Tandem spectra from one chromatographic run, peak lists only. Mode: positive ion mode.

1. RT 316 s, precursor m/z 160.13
Ion m/z;INTENSITY
56.942;0.086
72.937;0.146
75.026;0.155
92.053;0.131
97.969;0.267
113.964;1.000
118.032;0.223
118.122;0.174
127.979;0.057
133.065;0.120
136.042;0.044
141.959;0.101

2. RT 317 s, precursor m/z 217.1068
Ion m/z;INTENSITY
55.054;0.048
69.070;0.116
83.049;0.246
89.059;0.061
101.060;0.109
111.044;0.538
111.116;0.072
144.080;0.056
155.070;1.000
156.074;0.078
173.081;0.840
174.084;0.054
199.096;0.081
217.106;0.550

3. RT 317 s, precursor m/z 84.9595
Ion m/z;INTENSITY
55.919;0.223
56.080;0.180
56.965;0.636
67.054;0.589
84.960;1.000

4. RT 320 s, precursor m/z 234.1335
Ion m/z;INTENSITY
83.049;0.074
105.034;0.067
111.044;0.227
155.070;0.386
173.081;0.633
189.021;0.126
199.097;0.083
217.107;1.000
218.110;0.088

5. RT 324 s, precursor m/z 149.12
Ion m/z;INTENSITY
59.049;0.519
65.039;0.048
73.065;1.000
80.992;0.042
84.960;0.064
87.044;0.041
89.940;0.157
93.033;0.054
104.009;0.177
105.033;0.122
112.956;0.075
113.940;0.043
113.963;0.051
121.028;0.449
122.019;0.131
130.966;0.228
131.049;0.051
132.003;0.456

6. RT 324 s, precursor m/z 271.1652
Ion m/z;INTENSITY
55.935;0.063
57.070;0.048
70.958;0.046
88.968;0.062
96.961;0.843
107.951;0.052
114.971;0.195
117.935;0.113
128.950;0.669
135.946;0.068
137.060;0.086
158.961;1.000
191.174;0.051
199.982;0.050

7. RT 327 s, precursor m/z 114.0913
Ion m/z;INTENSITY
58.065;0.078
67.054;0.022
68.049;0.006
69.070;0.106
72.937;0.056
73.065;0.022
77.038;0.006
79.054;0.075
96.081;0.048
97.065;0.048
98.096;0.035
114.091;1.000

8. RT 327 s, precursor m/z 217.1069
Ion m/z;INTENSITY
55.054;0.058
69.070;0.087
83.049;0.252
101.060;0.119
111.044;0.537
111.117;0.069
155.070;1.000
173.081;0.855
174.084;0.049
199.096;0.097
217.106;0.592

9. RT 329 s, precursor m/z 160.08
Ion m/z;INTENSITY
56.942;0.081
72.937;0.144
75.026;0.168
92.052;0.141
97.969;0.234
113.964;1.000
118.032;0.264
118.122;0.060
127.979;0.055
133.065;0.117
136.043;0.057
141.958;0.123

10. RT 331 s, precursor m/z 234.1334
Ion m/z;INTENSITY
83.049;0.066
100.112;0.049
105.033;0.093
111.044;0.198
155.070;0.424
173.081;0.572
174.084;0.061
181.050;0.072
189.020;0.091
199.096;0.078
217.107;1.000
218.111;0.082

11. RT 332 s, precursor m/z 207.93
Ion m/z;INTENSITY
55.935;0.073
59.049;0.377
73.065;0.668
73.945;0.070
84.960;1.000
101.059;0.063
125.986;0.225
161.059;0.045
184.969;0.058

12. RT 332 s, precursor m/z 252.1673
Ion m/z;INTENSITY
56.965;0.083
56.999;0.053
59.049;0.103
97.991;0.065
101.060;0.111
120.057;1.000
121.060;0.109
149.023;0.760
150.026;0.063
152.046;0.165
163.076;0.152
180.979;0.060

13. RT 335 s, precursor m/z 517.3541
Ion m/z;INTENSITY
129.138;0.882
130.142;0.040
131.049;1.000
259.180;0.759

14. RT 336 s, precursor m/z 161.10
Ion m/z;INTENSITY
72.937;0.089
75.026;0.282
84.959;1.000
92.052;0.214
97.969;0.108
98.961;0.258
99.969;0.478
101.060;0.104
113.963;0.549
114.956;0.149
114.965;0.101
115.964;0.106
116.972;0.073
117.070;0.131
117.979;0.201
118.032;0.380
125.986;0.080
133.064;0.608
134.068;0.066

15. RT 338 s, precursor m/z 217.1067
Ion m/z;INTENSITY
55.054;0.048
69.070;0.133
83.049;0.259
85.064;0.041
89.059;0.060
101.059;0.121
111.044;0.568
111.117;0.059
155.070;1.000
156.074;0.056
173.081;0.936
174.084;0.044
181.086;0.047
199.096;0.102
217.106;0.608

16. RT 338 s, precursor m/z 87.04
Ion m/z;INTENSITY
56.965;1.000
61.007;0.109
69.034;0.320
70.013;0.071
70.065;0.402
87.044;0.850

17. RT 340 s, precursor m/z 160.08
Ion m/z;INTENSITY
56.942;0.080
72.937;0.156
75.026;0.155
92.052;0.144
95.086;0.058
97.969;0.226
113.963;1.000
118.032;0.233
127.979;0.049
133.065;0.106
136.042;0.043
141.958;0.103

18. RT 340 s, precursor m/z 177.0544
Ion m/z;INTENSITY
55.935;0.053
89.940;0.044
96.961;0.232
107.950;0.047
113.963;0.084
114.971;0.074
117.934;0.103
128.950;0.238
135.945;0.083
149.023;1.000
150.026;0.063
159.945;0.041

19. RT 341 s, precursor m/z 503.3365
Ion m/z;INTENSITY
113.862;0.041
129.138;0.648
131.049;1.000
172.121;0.042
259.180;0.597
342.023;0.051
344.144;0.044

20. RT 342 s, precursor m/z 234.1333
Ion m/z;INTENSITY
83.049;0.071
100.112;0.041
101.059;0.065
105.033;0.114
111.044;0.218
155.070;0.341
173.080;0.535
189.020;0.126
199.096;0.074
207.032;0.065
217.107;1.000
218.109;0.059

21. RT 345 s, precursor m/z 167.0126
Ion m/z;INTENSITY
59.049;0.047
73.065;0.107
84.960;1.000
105.963;0.118
107.086;0.065
111.021;0.074
121.101;0.047
124.956;0.049
125.986;0.058
126.972;0.064
142.967;0.058
149.023;0.081
149.045;0.042
149.096;0.051

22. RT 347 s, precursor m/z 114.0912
Ion m/z;INTENSITY
55.054;0.006
58.065;0.086
67.054;0.020
68.049;0.011
69.070;0.110
71.049;0.005
72.081;0.005
72.937;0.042
73.064;0.016
79.054;0.074
86.096;0.006
95.085;0.006
96.081;0.053
97.065;0.052
98.096;0.047
114.091;1.000

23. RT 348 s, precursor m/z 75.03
Ion m/z;INTENSITY
56.965;1.000
57.034;0.172
64.045;0.175

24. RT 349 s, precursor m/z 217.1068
Ion m/z;INTENSITY
69.070;0.089
83.049;0.223
89.060;0.052
101.060;0.092
111.044;0.491
111.117;0.065
155.070;1.000
156.074;0.057
173.081;0.903
199.095;0.090
217.107;0.559

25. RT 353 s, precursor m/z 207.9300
Ion m/z;INTENSITY
59.049;0.226
73.065;0.389
84.960;1.000
125.986;0.188

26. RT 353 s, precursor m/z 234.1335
Ion m/z;INTENSITY
101.059;0.077
105.033;0.128
111.044;0.237
155.070;0.449
163.005;0.049
173.081;0.664
189.021;0.146
199.096;0.094
217.107;1.000

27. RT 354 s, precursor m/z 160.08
Ion m/z;INTENSITY
56.942;0.085
72.937;0.150
75.026;0.199
92.052;0.140
95.085;0.076
97.969;0.234
113.963;1.000
118.032;0.254
127.979;0.052
133.065;0.134
136.042;0.050
141.958;0.101

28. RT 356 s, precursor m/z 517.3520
Ion m/z;INTENSITY
129.138;0.921
131.049;1.000
202.122;0.045
259.180;0.782

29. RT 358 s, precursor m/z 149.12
Ion m/z;INTENSITY
59.049;0.501
73.065;1.000
84.959;0.050
89.940;0.141
93.033;0.055
104.008;0.152
105.033;0.135
113.940;0.055
121.028;0.410
122.019;0.113
130.966;0.258
132.003;0.381

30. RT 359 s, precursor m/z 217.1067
Ion m/z;INTENSITY
55.054;0.042
69.070;0.107
83.049;0.214
89.059;0.045
101.060;0.096
111.044;0.452
111.117;0.045
155.070;1.000
156.074;0.057
173.081;0.767
199.096;0.076
217.107;0.575

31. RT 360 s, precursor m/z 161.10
Ion m/z;INTENSITY
56.942;0.057
72.937;0.082
74.042;0.067
75.026;0.272
84.960;1.000
92.053;0.193
97.969;0.117
98.961;0.171
99.969;0.272
101.060;0.062
113.964;0.469
114.956;0.099
114.966;0.075
115.964;0.091
117.070;0.090
117.980;0.149
118.032;0.330
125.986;0.103
133.065;0.433
136.042;0.064

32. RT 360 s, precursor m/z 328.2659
Ion m/z;INTENSITY
60.042;0.045
75.026;0.708
98.984;1.000
156.061;0.040
179.052;0.043
246.864;0.080
313.176;0.042

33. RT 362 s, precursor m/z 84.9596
Ion m/z;INTENSITY
56.965;1.000
58.040;0.184
67.054;0.830
84.960;0.970

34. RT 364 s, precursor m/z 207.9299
Ion m/z;INTENSITY
55.935;0.099
57.070;0.046
59.049;0.442
65.000;0.042
68.998;0.044
73.065;0.794
84.960;1.000
105.935;0.065
125.986;0.183
149.096;0.045
181.821;0.048

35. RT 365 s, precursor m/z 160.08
Ion m/z;INTENSITY
56.942;0.076
72.937;0.151
75.026;0.168
92.052;0.166
97.969;0.272
113.963;1.000
118.032;0.281
127.979;0.058
133.065;0.129
136.042;0.052
141.958;0.115

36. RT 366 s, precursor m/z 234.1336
Ion m/z;INTENSITY
105.033;0.076
111.044;0.211
155.070;0.410
173.081;0.533
189.021;0.085
193.930;0.058
199.095;0.054
217.107;1.000

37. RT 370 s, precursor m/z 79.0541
Ion m/z;INTENSITY
56.965;0.304
61.011;0.354
63.998;1.000
79.054;0.124

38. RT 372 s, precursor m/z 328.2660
Ion m/z;INTENSITY
75.026;0.646
98.984;1.000
109.886;0.041
117.072;0.059
233.037;0.050
286.218;0.063

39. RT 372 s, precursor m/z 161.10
Ion m/z;INTENSITY
72.937;0.100
75.026;0.338
84.960;1.000
92.052;0.278
97.969;0.148
98.961;0.245
99.969;0.363
101.059;0.088
113.963;0.578
114.956;0.139
114.965;0.084
115.964;0.098
116.972;0.106
117.070;0.162
117.980;0.231
118.032;0.455
125.986;0.107
133.065;0.658
134.068;0.040
136.042;0.074

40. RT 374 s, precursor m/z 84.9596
Ion m/z;INTENSITY
56.965;0.977
67.017;0.145
67.054;0.274
80.072;0.152
84.960;1.000

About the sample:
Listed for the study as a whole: Bacteria, Fungi
Acquired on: Q Exactive Plus
Extract: ethanol swab extract
Method: reverse phase LC-MS/MS, Q Exactive Plus
Material: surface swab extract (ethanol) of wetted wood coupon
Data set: Chemical composition of material extractives influences microbial growth and dynamics on wetted wood materials
Tags: metabolomics, built environment, wood
MassIVE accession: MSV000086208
